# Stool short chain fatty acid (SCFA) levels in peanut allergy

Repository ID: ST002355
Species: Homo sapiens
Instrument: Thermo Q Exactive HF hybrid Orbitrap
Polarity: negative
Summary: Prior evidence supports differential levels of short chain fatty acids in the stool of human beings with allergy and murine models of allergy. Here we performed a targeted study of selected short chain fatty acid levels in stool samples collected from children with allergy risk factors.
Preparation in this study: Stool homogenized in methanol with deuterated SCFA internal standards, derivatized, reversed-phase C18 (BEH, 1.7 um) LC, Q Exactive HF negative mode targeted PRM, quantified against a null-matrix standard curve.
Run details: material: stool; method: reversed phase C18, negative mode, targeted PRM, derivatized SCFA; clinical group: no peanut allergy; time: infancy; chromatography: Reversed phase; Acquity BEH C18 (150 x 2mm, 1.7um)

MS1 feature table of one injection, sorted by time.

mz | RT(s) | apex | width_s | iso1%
352.9199 | 465 | 6.9e3 | 40 | -
277.9370 | 465 | 5.5e3 | 12 | -
165.9311 | 465 | 6.4e3 | 7 | -
390.8750 | 465 | 6.4e3 | 11 | -
239.0149 | 465 | 5.1e3 | 7 | -
283.0688 | 466 | 1.0e4 | 4 | -
339.9118 | 466 | 6.8e3 | 2 | -
272.9446 | 466 | 7.0e3 | 46 | -
193.0502 | 466 | 1.6e4 | 4 | -
261.0383 | 466 | 7.1e3 | 3 | -
342.8253 | 466 | 6.7e3 | 15 | -
459.1392 | 467 | 1.8e4 | 3 | -
156.8946 | 467 | 5.4e3 | 4 | -
205.8395 | 467 | 2.9e4 | 64 | -
174.9966 | 467 | 2.3e4 | 6 | -
235.9905 | 467 | 1.6e4 | 6 | -
181.0159 | 467 | 1.2e4 | 6 | -
182.8996 | 467 | 6.4e3 | 26 | -
489.8303 | 467 | 6.2e3 | 22 | -
243.0108 | 467 | 5.5e3 | 5 | -
190.9750 | 467 | 5.2e3 | 4 | -
339.9110 | 467 | 7.6e3 | 3 | -
297.8276 | 467 | 6.4e3 | 50 | -
354.8963 | 467 | 5.7e3 | 7 | -
301.0358 | 467 | 1.1e4 | 4 | -
492.8064 | 467 | 5.6e3 | 25 | -
356.9414 | 467 | 5.2e3 | 10 | -
200.9978 | 468 | 1.2e4 | 58 | -
255.8224 | 468 | 6.5e3 | 22 | -
155.0706 | 468 | 6.5e3 | 15 | -
228.9792 | 468 | 5.1e3 | 8 | -
277.0946 | 468 | 7.3e3 | 3 | -
199.9394 | 468 | 5.6e3 | 13 | -
284.0715 | 469 | 2.7e4 | 3 | -
174.9141 | 469 | 2.2e4 | 4 | -
235.8613 | 469 | 1.6e4 | 4 | -
365.1783 | 469 | 1.5e4 | 3 | -
294.8855 | 469 | 9.1e3 | 24 | -
215.0097 | 469 | 2.0e4 | 4 | -
187.8606 | 469 | 8.5e3 | 64 | -
193.9263 | 469 | 6.7e3 | 45 | -
423.8435 | 469 | 5.8e3 | 3 | -
338.1594 | 470 | 8.4e3 | 2 | -
163.0394 | 470 | 5.9e3 | 57 | -
171.0194 | 470 | 5.6e3 | 7 | -
315.0952 | 470 | 1.5e4 | 3 | -
301.1762 | 470 | 1.1e4 | 3 | -
152.9247 | 470 | 5.6e3 | 20 | -
185.0427 | 470 | 5.2e3 | 5 | -
339.9121 | 470 | 8.2e3 | 4 | -
180.8129 | 470 | 7.1e3 | 10 | -
320.0869 | 470 | 8.6e3 | 3 | -
165.9313 | 470 | 6.9e3 | 9 | -
284.9324 | 470 | 5.6e3 | 10 | -
210.9290 | 471 | 5.5e3 | 6 | -
414.8906 | 471 | 8.0e3 | 13 | -
161.8843 | 471 | 5.4e3 | 6 | -
366.8879 | 472 | 8.4e3 | 17 | -
174.9156 | 472 | 1.6e4 | 3 | -
235.8636 | 472 | 1.2e4 | 3 | -
295.9057 | 472 | 9.3e3 | 8 | -
180.9306 | 472 | 7.9e3 | 3 | -
339.9105 | 472 | 6.4e3 | 3 | -
429.1726 | 472 | 1.5e4 | 2 | -
227.9667 | 472 | 5.3e3 | 21 | -
181.0158 | 473 | 1.2e4 | 6 | -
426.1541 | 473 | 9.5e3 | 2 | -
350.0132 | 473 | 6.7e3 | 11 | -
190.9748 | 473 | 5.8e3 | 5 | -
243.0107 | 473 | 5.6e3 | 5 | -
183.9126 | 473 | 5.6e3 | 16 | -
273.0634 | 473 | 2.1e4 | 3 | -
235.9904 | 473 | 1.6e4 | 6 | -
207.9840 | 473 | 6.7e3 | 5 | -
296.8907 | 473 | 5.7e3 | 4 | -
174.9966 | 473 | 2.3e4 | 6 | -
265.8513 | 473 | 1.4e4 | 63 | -
313.0986 | 473 | 1.2e4 | 3 | -
286.0796 | 473 | 5.5e3 | 2 | -
168.9055 | 473 | 7.4e3 | 7 | -
202.1163 | 473 | 7.2e3 | 9 | -
385.9396 | 474 | 5.9e3 | 11 | -
293.0897 | 474 | 1.8e4 | 3 | -
294.9851 | 474 | 8.3e3 | 10 | -
226.9696 | 474 | 7.4e3 | 8 | -
290.9495 | 474 | 6.1e3 | 13 | -
188.9072 | 474 | 7.2e3 | 7 | -
310.0798 | 474 | 7.1e3 | 3 | -
237.9561 | 474 | 5.9e3 | 11 | -
247.0838 | 475 | 2.1e4 | 3 | -
339.9114 | 475 | 7.7e3 | 5 | -
179.9807 | 475 | 6.4e3 | 10 | -
170.8326 | 475 | 5.8e3 | 10 | -
363.8764 | 475 | 5.4e3 | 3 | -
410.8131 | 475 | 5.2e3 | 3 | -
235.8616 | 475 | 1.5e4 | 4 | -
395.9092 | 475 | 1.1e4 | 64 | -
411.8554 | 475 | 5.9e3 | 9 | -
389.8924 | 475 | 5.3e3 | 20 | -
245.1607 | 475 | 6.9e3 | 38 | -
201.8948 | 476 | 5.3e3 | 13 | -
215.0097 | 476 | 2.7e4 | 1 | -
206.0069 | 476 | 6.4e3 | 4 | -
277.0469 | 476 | 1.4e4 | 2 | -
242.0339 | 476 | 9.4e3 | 5 | -
168.9053 | 476 | 6.2e3 | 3 | -
168.9196 | 476 | 5.5e3 | 7 | -
322.0685 | 476 | 5.2e3 | 1 | -
173.9958 | 477 | 1.4e4 | 4 | -
223.0915 | 477 | 1.4e4 | 3 | -
184.0246 | 477 | 9.8e3 | 4 | -
201.0150 | 477 | 5.7e3 | 3 | -
207.9839 | 477 | 5.7e3 | 7 | -
210.9292 | 477 | 5.2e3 | 2 | -
174.9965 | 477 | 2.1e4 | 5 | -
235.9904 | 477 | 1.5e4 | 4 | -
223.0950 | 477 | 1.0e4 | 9 | -
181.0158 | 477 | 9.8e3 | 4 | -
421.8430 | 477 | 6.6e3 | 25 | -
363.8892 | 477 | 5.9e3 | 7 | -
175.9927 | 477 | 5.8e3 | 2 | -
243.0107 | 477 | 5.4e3 | 7 | -
252.0127 | 477 | 5.3e3 | 3 | -
190.9747 | 477 | 5.1e3 | 3 | -
210.0406 | 477 | 5.8e3 | 10 | -
226.9005 | 477 | 5.7e3 | 5 | -
229.0718 | 477 | 5.4e3 | 6 | -
194.9664 | 477 | 5.2e3 | 6 | -
276.9225 | 478 | 6.6e3 | 11 | -
321.9044 | 478 | 8.3e3 | 65 | -
301.0310 | 478 | 5.9e3 | 12 | -
162.9819 | 478 | 5.6e3 | 26 | -
418.8466 | 478 | 5.6e3 | 6 | -
300.9196 | 478 | 5.3e3 | 5 | -
290.9495 | 478 | 5.4e3 | 2 | -
220.0726 | 478 | 1.3e4 | 4 | -
341.0744 | 478 | 8.2e3 | 3 | -
354.8966 | 478 | 8.1e3 | 5 | -
220.9128 | 478 | 5.2e3 | 13 | -
278.0786 | 479 | 1.6e4 | 3 | -
339.9120 | 479 | 7.7e3 | 4 | -
187.9341 | 479 | 7.6e3 | 65 | -
168.9055 | 479 | 6.8e3 | 3 | -
417.9257 | 479 | 5.8e3 | 5 | -
226.8711 | 479 | 5.5e3 | 12 | -
318.9527 | 479 | 5.2e3 | 3 | -
229.1319 | 480 | 1.8e4 | 2 | -
235.8614 | 480 | 1.6e4 | 5 | -
390.8751 | 480 | 6.8e3 | 11 | -
242.8761 | 480 | 6.2e3 | 14 | -
323.0791 | 480 | 5.7e3 | 2 | -
482.8126 | 480 | 5.2e3 | 3 | -
181.0171 | 480 | 7.0e3 | 2 | -
197.9227 | 480 | 6.5e3 | 5 | -
438.8745 | 480 | 5.9e3 | 11 | -
199.9393 | 480 | 5.6e3 | 4 | -
444.1282 | 480 | 1.4e4 | 3 | -
210.9369 | 480 | 8.5e3 | 24 | -
228.9636 | 481 | 7.0e3 | 20 | -
416.8475 | 481 | 6.5e3 | 15 | -
475.8605 | 481 | 6.1e3 | 23 | -
229.1322 | 481 | 2.8e4 | 3 | -
360.9750 | 481 | 5.5e3 | 2 | -
210.9833 | 482 | 1.6e4 | 4 | -
180.9291 | 482 | 1.2e4 | 10 | -
427.9889 | 482 | 1.8e4 | 2 | -
366.0356 | 483 | 2.7e4 | 3 | -
325.0040 | 483 | 2.3e4 | 4 | -
395.0208 | 483 | 2.7e4 | 3 | -
368.0350 | 483 | 2.2e4 | 2 | -
329.0283 | 484 | 2.8e4 | 4 | -
246.9366 | 484 | 2.7e4 | 20 | -
264.0785 | 484 | 2.7e4 | 3 | -
282.9369 | 484 | 2.3e4 | 70 | -
209.9353 | 484 | 2.2e4 | 7 | -
174.9143 | 485 | 2.8e4 | 17 | -
174.9971 | 485 | 2.8e4 | 4 | -
444.1282 | 485 | 2.0e4 | 2 | -
182.9881 | 485 | 1.8e4 | 6 | -
462.8793 | 485 | 2.6e4 | 1 | -
244.9477 | 485 | 2.3e4 | 2 | -
232.9317 | 485 | 2.2e4 | 4 | -
184.9181 | 486 | 2.0e4 | 3 | -
194.9883 | 486 | 1.1e4 | 4 | -
181.0151 | 486 | 8.7e3 | 4 | -
224.9996 | 486 | 1.7e4 | 5 | -
185.0814 | 486 | 1.5e4 | 4 | -
166.9072 | 486 | 1.4e4 | 4 | -
164.0459 | 486 | 1.3e4 | 4 | -
204.9667 | 486 | 1.2e4 | 4 | -
301.9186 | 486 | 2.3e4 | 4 | -
488.8295 | 486 | 1.6e4 | 4 | -
405.8771 | 486 | 1.1e4 | 2 | -
399.9205 | 486 | 1.1e4 | 2 | -
204.9368 | 486 | 6.7e3 | 2 | -
241.8827 | 487 | 1.9e4 | 3 | -
396.8918 | 487 | 1.3e4 | 3 | -
156.9868 | 487 | 1.3e4 | 1 | -
325.9015 | 487 | 1.2e4 | 3 | -
279.9551 | 487 | 1.0e4 | 4 | -
